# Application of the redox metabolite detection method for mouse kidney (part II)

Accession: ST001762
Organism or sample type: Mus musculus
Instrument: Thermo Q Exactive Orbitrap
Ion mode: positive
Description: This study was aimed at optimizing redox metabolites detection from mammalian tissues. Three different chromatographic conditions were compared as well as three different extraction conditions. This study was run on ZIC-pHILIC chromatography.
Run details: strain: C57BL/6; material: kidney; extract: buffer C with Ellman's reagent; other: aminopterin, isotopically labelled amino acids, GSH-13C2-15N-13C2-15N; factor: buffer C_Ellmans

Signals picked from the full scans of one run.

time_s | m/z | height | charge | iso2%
1208 | 534.786 | 8.0e4 | - | -
1208 | 596.787 | 7.7e4 | - | -
1208 | 222.917 | 7.3e4 | - | -
1208 | 678.707 | 7.3e4 | - | -
1208 | 512.805 | 7.3e4 | - | -
1208 | 618.768 | 7.0e4 | - | -
1208 | 702.751 | 6.3e4 | - | -
1208 | 196.938 | 6.3e4 | - | -
1208 | 718.725 | 6.0e4 | - | -
1208 | 430.795 | 6.0e4 | - | -
1209 | 388.804 | 3.5e5 | - | -
1209 | 510.743 | 2.0e5 | - | -
1209 | 202.892 | 1.2e5 | - | -
1209 | 450.804 | 1.1e5 | - | -
1209 | 218.896 | 7.8e4 | - | -
1209 | 550.735 | 7.2e4 | - | -
1209 | 550.759 | 7.0e4 | - | -
1209 | 632.681 | 6.4e4 | - | -
1209 | 594.726 | 6.2e4 | - | -
1209 | 572.743 | 5.6e4 | - | -
1211 | 200.894 | 8.3e5 | - | -
1211 | 322.832 | 5.6e5 | - | -
1211 | 366.822 | 2.3e5 | - | -
1211 | 444.771 | 2.0e5 | - | -
1211 | 526.716 | 1.6e5 | - | -
1211 | 324.830 | 1.1e5 | - | -
1211 | 488.761 | 9.5e4 | - | -
1211 | 406.776 | 9.4e4 | - | -
1211 | 428.822 | 8.6e4 | - | -
1211 | 178.903 | 7.9e4 | - | -
1211 | 612.761 | 7.0e4 | - | -
1211 | 390.802 | 6.6e4 | - | -
1211 | 588.716 | 5.7e4 | - | -
1212 | 404.778 | 2.5e5 | - | -
1212 | 284.837 | 2.4e5 | - | -
1212 | 344.840 | 1.4e5 | - | -
1212 | 590.779 | 1.1e5 | - | -
1212 | 566.734 | 7.6e4 | - | -
1214 | 466.779 | 1.2e5 | - | -
1214 | 542.691 | 1.2e5 | - | -
1214 | 460.745 | 1.1e5 | - | -
1214 | 528.779 | 7.5e4 | - | -
1214 | 234.870 | 6.8e4 | - | -
1214 | 604.691 | 6.7e4 | - | -
1214 | 704.646 | 6.4e4 | - | -
1214 | 544.688 | 5.7e4 | - | -
1215 | 338.806 | 4.1e5 | - | -
1215 | 444.796 | 1.4e5 | - | -
1215 | 340.804 | 1.1e5 | - | -
1215 | 504.736 | 8.8e4 | - | -
1215 | 384.794 | 8.5e4 | - | -
1215 | 628.735 | 7.4e4 | - | -
1215 | 766.646 | 6.9e4 | - | -
1217 | 382.796 | 3.0e5 | - | -
1217 | 544.753 | 1.3e5 | - | -
1217 | 520.709 | 1.1e5 | - | -
1217 | 582.708 | 9.6e4 | - | -
1217 | 728.691 | 5.9e4 | - | -
1218 | 782.621 | 9.9e4 | - | -
1221 | 558.664 | 1.1e5 | - | -
1221 | 682.664 | 8.8e4 | - | -
1221 | 580.701 | 6.2e4 | - | -
1221 | 620.664 | 5.7e4 | - | -
1223 | 398.770 | 3.4e5 | - | -
1223 | 622.727 | 2.5e5 | - | -
1223 | 498.726 | 2.0e5 | - | -
1223 | 560.727 | 1.9e5 | - | -
1223 | 536.683 | 1.6e5 | - | -
1223 | 400.768 | 1.5e5 | - | -
1223 | 356.778 | 1.4e5 | - | -
1223 | 438.724 | 1.1e5 | - | -
1223 | 562.725 | 9.9e4 | - | -
1223 | 538.682 | 8.1e4 | - | -
1223 | 576.636 | 7.9e4 | - | -
1223 | 560.662 | 6.3e4 | - | -
1223 | 758.574 | 6.0e4 | - | -
1223 | 820.575 | 5.7e4 | - | -
1223 | 721.652 | 5.6e4 | - | -
1224 | 354.780 | 4.2e5 | - | -
1224 | 436.726 | 2.5e5 | - | -
1224 | 500.724 | 8.6e4 | - | -
1224 | 699.637 | 6.1e4 | - | -
1226 | 494.690 | 6.3e4 | - | -
1227 | 176.872 | 1.6e5 | - | -
1227 | 760.639 | 1.4e5 | 1 | 57
1227 | 600.680 | 8.4e4 | - | -
1229 | 660.683 | 2.3e5 | - | -
1229 | 460.770 | 2.2e5 | - | -
1229 | 180.871 | 1.6e5 | - | -
1229 | 662.681 | 1.1e5 | - | -
1229 | 624.725 | 1.0e5 | - | -
1229 | 516.698 | 1.0e5 | - | -
1229 | 362.812 | 8.1e4 | - | -
1229 | 730.637 | 6.1e4 | - | -
1229 | 575.670 | 5.9e4 | - | -
1230 | 176.867 | 7.3e4 | - | -
1230 | 900.549 | 6.5e4 | - | -
1230 | 674.590 | 5.8e4 | - | -
1233 | 414.744 | 4.5e5 | - | -
1233 | 372.752 | 1.8e5 | - | -
1233 | 578.699 | 1.4e5 | - | -
1233 | 552.656 | 1.0e5 | - | -
1233 | 714.612 | 1.0e5 | - | -
1233 | 738.625 | 6.2e4 | - | -
1233 | 668.669 | 6.0e4 | - | -
1233 | 707.624 | 5.8e4 | - | -
1235 | 232.841 | 7.9e5 | - | -
1235 | 376.788 | 7.3e5 | - | -
1235 | 276.831 | 7.3e5 | - | -
1235 | 316.785 | 4.9e5 | - | -
1235 | 96.928 | 3.7e5 | - | -
1235 | 638.700 | 3.5e5 | - | -
1235 | 378.786 | 2.9e5 | - | -
1235 | 676.657 | 2.5e5 | 1 | 61
1235 | 438.788 | 2.1e5 | - | -
1235 | 478.742 | 1.8e5 | - | -
1235 | 776.613 | 1.4e5 | - | -
1235 | 538.745 | 1.3e5 | - | -
1235 | 778.613 | 1.0e5 | - | -
1235 | 680.657 | 9.7e4 | - | -
1235 | 418.756 | 8.4e4 | - | -
1235 | 492.692 | 8.0e4 | - | -
1235 | 638.669 | 8.0e4 | 1 | -
1235 | 752.568 | 7.8e4 | - | -
1235 | 440.786 | 7.6e4 | - | -
1235 | 719.647 | 7.0e4 | - | -
1235 | 816.568 | 7.0e4 | 1 | 61
1235 | 587.691 | 6.9e4 | - | -
1235 | 774.549 | 5.7e4 | - | -
1236 | 370.754 | 4.3e5 | - | -
1236 | 476.744 | 3.8e5 | - | -
1236 | 338.832 | 3.2e5 | - | -
1236 | 576.701 | 2.5e5 | - | -
1236 | 234.840 | 2.2e5 | - | -
1236 | 614.656 | 1.7e5 | 1 | 51
1236 | 574.638 | 1.1e5 | - | -
1236 | 800.593 | 9.5e4 | - | -
1236 | 814.569 | 8.4e4 | - | -
1236 | 688.647 | 8.3e4 | - | -
1236 | 454.697 | 8.2e4 | - | -
1236 | 627.677 | 7.0e4 | - | -
1236 | 592.610 | 6.4e4 | - | -
1236 | 508.666 | 6.3e4 | - | -
1236 | 588.691 | 6.3e4 | - | -
1236 | 876.570 | 5.9e4 | - | -
1236 | 854.523 | 5.7e4 | - | -
1236 | 140.917 | 5.6e4 | - | -
1238 | 138.919 | 3.0e5 | - | -
1238 | 514.700 | 2.2e5 | 1 | -
1239 | 416.742 | 2.1e5 | - | -
1239 | 554.654 | 7.1e4 | - | -
1241 | 598.682 | 1.4e5 | - | -
1241 | 798.595 | 1.4e5 | 1 | -
1241 | 636.638 | 9.4e4 | - | -
1241 | 780.614 | 7.7e4 | - | -
1241 | 661.682 | 6.9e4 | - | -
1241 | 657.646 | 6.3e4 | - | -
1242 | 278.829 | 2.3e5 | - | -
1242 | 640.699 | 1.7e5 | - | -
1242 | 716.611 | 9.0e4 | - | -
1242 | 736.595 | 8.2e4 | - | -
1242 | 590.611 | 7.9e4 | - | -
1242 | 652.611 | 7.4e4 | - | -
1242 | 898.553 | 7.4e4 | - | -
1242 | 700.637 | 6.9e4 | - | -
1242 | 540.742 | 6.8e4 | - | -
1242 | 630.682 | 6.6e4 | - | -
1242 | 607.668 | 6.1e4 | 1 | -
1244 | 452.699 | 1.7e5 | - | -
1244 | 738.656 | 6.9e4 | - | -
1244 | 606.669 | 6.7e4 | - | -
1244 | 579.704 | 5.9e4 | - | -
1245 | 698.638 | 1.4e5 | - | -
1245 | 836.550 | 6.4e4 | - | -
1245 | 638.636 | 5.6e4 | - | -
1247 | 234.865 | 5.7e4 | - | -
